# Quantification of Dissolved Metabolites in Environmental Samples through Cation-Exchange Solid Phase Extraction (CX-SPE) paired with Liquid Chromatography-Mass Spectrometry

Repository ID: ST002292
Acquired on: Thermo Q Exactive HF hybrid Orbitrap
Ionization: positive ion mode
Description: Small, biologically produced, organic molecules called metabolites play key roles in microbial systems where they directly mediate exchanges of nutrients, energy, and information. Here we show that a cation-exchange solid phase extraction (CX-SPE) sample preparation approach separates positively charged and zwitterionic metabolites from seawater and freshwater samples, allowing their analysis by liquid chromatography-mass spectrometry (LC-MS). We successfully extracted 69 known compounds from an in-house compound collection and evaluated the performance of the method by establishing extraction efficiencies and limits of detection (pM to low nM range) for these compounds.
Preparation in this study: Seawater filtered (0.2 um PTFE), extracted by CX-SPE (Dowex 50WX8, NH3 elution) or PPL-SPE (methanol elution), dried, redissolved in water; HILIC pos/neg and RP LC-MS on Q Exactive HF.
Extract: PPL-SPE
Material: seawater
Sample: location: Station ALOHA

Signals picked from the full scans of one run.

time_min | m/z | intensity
5.52 | 151.033 | 1.9e4
5.52 | 240.160 | 1.7e4
5.54 | 320.170 | 2.3e4
5.54 | 103.039 | 2.3e4
5.54 | 145.986 | 2.0e4
5.54 | 61.049 | 2.0e4
5.54 | 178.986 | 1.7e4
5.56 | 165.076 | 1.1e5
5.56 | 121.029 | 2.5e4
5.56 | 120.056 | 2.2e4
5.56 | 164.067 | 1.7e4
5.56 | 140.107 | 1.6e4
5.57 | 182.102 | 1.1e5
5.57 | 157.170 | 5.1e4
5.57 | 136.994 | 3.5e4
5.57 | 87.045 | 2.4e4
5.57 | 119.086 | 2.0e4
5.57 | 193.159 | 1.8e4
5.59 | 187.058 | 6.7e4
5.59 | 444.281 | 4.2e4
5.59 | 512.504 | 2.7e4
5.59 | 153.066 | 2.5e4
5.59 | 108.081 | 2.5e4
5.59 | 202.108 | 2.3e4
5.59 | 392.191 | 1.8e4
5.60 | 210.134 | 9.1e4
5.60 | 128.107 | 2.4e4
5.60 | 194.129 | 2.3e4
5.60 | 222.134 | 1.7e4
5.60 | 152.107 | 1.7e4
5.62 | 308.197 | 1.6e4
5.63 | 212.898 | 2.4e4
5.63 | 381.109 | 2.0e4
5.63 | 177.113 | 1.9e4
5.63 | 280.176 | 1.9e4
5.63 | 218.211 | 1.7e4
5.63 | 141.102 | 1.7e4
5.65 | 146.118 | 3.7e4
5.65 | 464.993 | 2.3e4
5.65 | 256.155 | 2.2e4
